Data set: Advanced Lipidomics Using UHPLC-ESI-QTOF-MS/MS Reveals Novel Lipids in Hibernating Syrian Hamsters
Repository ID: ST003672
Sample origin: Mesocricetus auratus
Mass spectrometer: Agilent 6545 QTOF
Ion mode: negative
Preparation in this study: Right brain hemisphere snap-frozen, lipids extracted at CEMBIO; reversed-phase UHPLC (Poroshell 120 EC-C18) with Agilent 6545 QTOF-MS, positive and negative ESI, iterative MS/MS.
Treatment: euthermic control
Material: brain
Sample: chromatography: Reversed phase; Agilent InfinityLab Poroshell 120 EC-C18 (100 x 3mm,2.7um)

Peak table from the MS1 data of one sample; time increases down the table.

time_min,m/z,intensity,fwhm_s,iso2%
7.29,127.054,2.9e3,9,-
7.29,740.567,2.9e3,7,-
7.29,523.330,2.1e3,11,-
7.29,419.302,1.7e3,10,-
7.29,872.484,1.2e3,8,-
7.29,139.007,8.6e2,8,-
7.29,800.589,7.6e2,7,-
7.29,1390.513,7.5e2,10,-
7.30,911.563,2.2e3,7,20
7.30,946.501,1.8e3,8,-
7.30,393.373,1.5e3,10,-
7.30,896.502,1.5e3,11,-
7.30,847.549,1.0e3,7,-
7.30,120.923,9.3e2,8,-
7.30,792.289,9.2e2,13,-
7.30,1036.490,8.4e2,13,-
7.31,580.395,4.5e3,12,16
7.31,568.262,8.8e2,12,-
7.31,978.504,8.7e2,14,-
7.31,172.002,7.4e2,9,-
7.32,864.498,3.3e3,11,-
7.32,878.491,1.6e3,12,27
7.32,1028.503,1.1e3,8,-
7.32,1060.508,9.0e2,9,-
7.32,960.494,1.2e3,14,-
7.32,892.488,1.1e3,19,57
7.32,976.466,8.7e2,13,-
7.33,710.286,1.2e3,10,-
7.33,496.362,1.1e3,15,-
7.33,914.468,8.9e2,21,-
7.33,699.478,8.9e2,10,-
7.34,732.268,1.2e3,17,-
7.34,735.539,9.1e2,6,-
7.34,294.179,7.9e2,20,-
7.34,383.174,7.8e2,13,-
7.35,832.548,2.4e3,7,-
7.35,497.359,1.9e3,14,-
7.35,650.265,1.2e3,15,-
7.35,453.393,1.0e3,38,-
7.35,814.271,9.2e2,9,-
7.35,628.283,8.5e2,14,-
7.35,941.489,8.5e2,14,-
7.35,961.497,8.4e2,12,-
7.36,512.352,1.2e3,47,-
7.36,919.505,8.7e2,18,-
7.36,522.370,7.5e2,14,-
7.37,922.522,1.5e3,16,28
7.37,942.517,1.1e3,29,-
7.37,784.571,1.0e3,7,-
7.37,165.040,3.6e3,7,-
7.37,620.504,1.7e3,8,-
7.37,403.263,9.4e2,10,-
7.37,734.533,7.4e2,7,-
7.38,511.349,3.6e3,248,-
7.38,534.488,3.5e3,6,-
7.38,121.029,1.2e3,59,-
7.39,313.077,5.1e3,6,19
7.39,948.583,1.9e3,7,-
7.39,964.508,1.6e3,14,-
7.39,598.487,1.4e3,8,-
7.39,623.489,9.2e2,11,-
7.39,468.413,7.9e2,25,-
7.40,758.577,2.2e3,6,20
7.40,297.046,1.7e3,6,30
7.40,1046.511,8.4e2,17,-
7.40,1128.513,8.2e2,15,-
7.41,648.481,2.2e3,6,-
7.41,570.465,1.7e3,7,36
7.41,149.009,1.6e3,6,-
7.41,801.467,7.7e2,7,-
7.42,1028.580,4.2e3,8,18
7.42,1110.584,2.1e3,7,-
7.42,622.487,1.8e3,11,-
7.43,1573.901,1.1e3,8,-
7.43,1192.585,8.9e2,7,-
7.44,467.410,2.4e3,29,-
7.44,840.530,8.2e2,8,-
7.44,905.453,8.0e2,8,-
7.45,770.515,1.2e3,6,-
7.46,1572.897,1.2e3,7,-
7.46,855.534,8.2e2,7,-
7.46,127.076,1.0e3,10,-
7.47,860.542,1.2e3,9,-
7.47,744.496,1.0e3,6,-
7.48,870.602,1.0e3,7,-
7.48,951.602,8.1e2,6,-
7.49,668.523,8.0e2,10,-
7.51,954.565,2.9e3,8,21
7.51,821.533,1.5e3,7,-
7.51,816.554,8.6e2,9,-
7.51,1175.774,2.6e3,6,32
7.51,1036.568,1.3e3,9,-
7.51,396.315,8.9e2,20,-
7.52,869.599,2.1e3,7,-
7.52,879.535,9.0e2,7,-
7.52,393.317,8.5e2,40,-
7.53,890.513,3.1e3,15,-
7.53,972.516,1.6e3,14,-
7.53,789.602,1.1e3,7,-
7.55,395.313,2.9e3,54,-
7.56,111.004,2.6e3,62,-
7.56,794.534,1.1e3,8,-
7.56,226.163,7.6e2,21,-
7.56,223.023,1.0e3,6,-
7.56,973.519,1.0e3,14,-
7.57,891.516,1.4e3,14,-
7.58,972.593,1.7e3,9,28
7.58,1054.595,8.5e2,9,-
7.59,501.415,3.8e3,6,-
7.59,213.058,1.4e3,54,-
7.59,1002.544,7.3e2,8,-
7.60,920.540,1.7e3,8,-
7.60,187.096,1.3e3,10,-
7.60,784.549,1.1e3,5,-
7.60,966.506,9.4e2,8,-
7.60,867.496,7.3e2,7,-
7.61,1008.515,3.7e3,8,26
7.61,338.244,2.6e3,240,-
7.61,1090.518,1.8e3,8,-
7.61,698.286,1.0e3,8,-
7.61,720.268,7.9e2,8,-
7.62,847.490,1.8e3,8,-
7.62,1548.002,1.3e3,4,48
7.62,884.501,1.2e3,7,-
7.62,820.465,1.2e3,8,-
7.62,1526.020,1.2e3,5,60
7.62,1034.507,9.0e2,8,-
7.62,780.288,8.0e2,7,-
7.63,808.545,2.9e3,5,-
7.63,871.507,1.6e3,8,-
7.63,952.507,1.3e3,6,-
7.63,860.485,1.1e3,7,-
7.64,556.263,1.3e3,7,-
7.64,616.283,1.0e3,8,-
7.64,869.507,9.6e2,8,-
7.65,410.279,2.5e3,43,-
7.65,638.265,1.6e3,8,-
7.65,866.491,1.1e3,9,-
7.65,101.060,1.0e3,19,-
7.66,908.467,7.6e2,7,-
7.70,832.509,2.4e3,19,-
7.71,810.586,1.2e3,9,-
7.71,944.559,1.2e3,7,-
7.71,882.458,8.8e2,10,-
7.71,784.593,2.9e3,8,-
7.71,866.572,2.1e3,8,-
7.71,932.573,1.3e3,7,-
7.71,724.572,9.1e2,7,-
7.72,1168.585,1.2e3,7,-
7.72,777.468,1.1e3,8,-
7.72,530.465,7.6e2,32,-
7.73,1086.583,2.9e3,8,-
7.73,688.491,2.3e3,7,-
7.73,881.452,1.4e3,8,-
7.73,626.536,1.0e3,7,-
7.74,812.535,1.3e3,14,-
7.74,867.576,1.1e3,8,-
7.74,662.483,7.7e2,6,-
7.74,963.455,7.5e2,10,-
7.74,862.556,7.2e2,7,-
7.75,898.531,7.4e2,10,-
7.76,620.524,2.7e3,11,-
7.76,341.268,8.9e2,14,-
7.76,661.480,1.7e3,7,-
7.77,1169.589,8.7e2,7,-
7.78,171.065,2.0e3,78,-
7.79,746.512,2.2e3,8,-
7.79,958.589,1.3e3,7,-
7.81,896.519,1.1e3,9,-
7.81,614.536,9.3e2,5,-
7.81,664.280,9.7e2,6,-
7.82,952.528,3.8e3,8,-
7.82,1034.531,1.7e3,9,31
7.82,846.484,7.7e2,6,-
7.83,763.596,1.1e3,7,-
7.84,914.512,1.2e3,17,-
7.84,873.505,1.2e3,6,-
7.84,394.317,8.8e2,39,-
7.85,1116.533,9.9e2,9,-
7.86,887.563,1.6e3,6,-
7.88,110.007,1.2e3,49,-
7.88,102.974,8.6e2,17,-
7.89,911.565,8.0e2,7,-
7.91,382.376,2.6e3,29,-
7.91,790.555,1.8e3,4,-
7.91,948.593,4.1e3,9,-
7.91,1030.596,1.6e3,11,-
7.92,582.509,1.4e3,7,-
7.93,1062.583,1.2e3,9,-
7.94,898.578,5.4e3,9,19
7.94,949.596,2.2e3,10,-
7.94,814.539,1.5e3,7,-
7.94,1112.598,8.7e2,10,-
7.94,173.081,7.5e2,22,-
7.95,847.507,8.5e2,9,-
7.96,823.493,1.2e3,8,-
7.96,157.086,7.7e2,17,-
7.96,1148.519,7.2e2,9,-
7.96,902.512,5.5e3,8,19
7.96,984.515,2.7e3,8,-
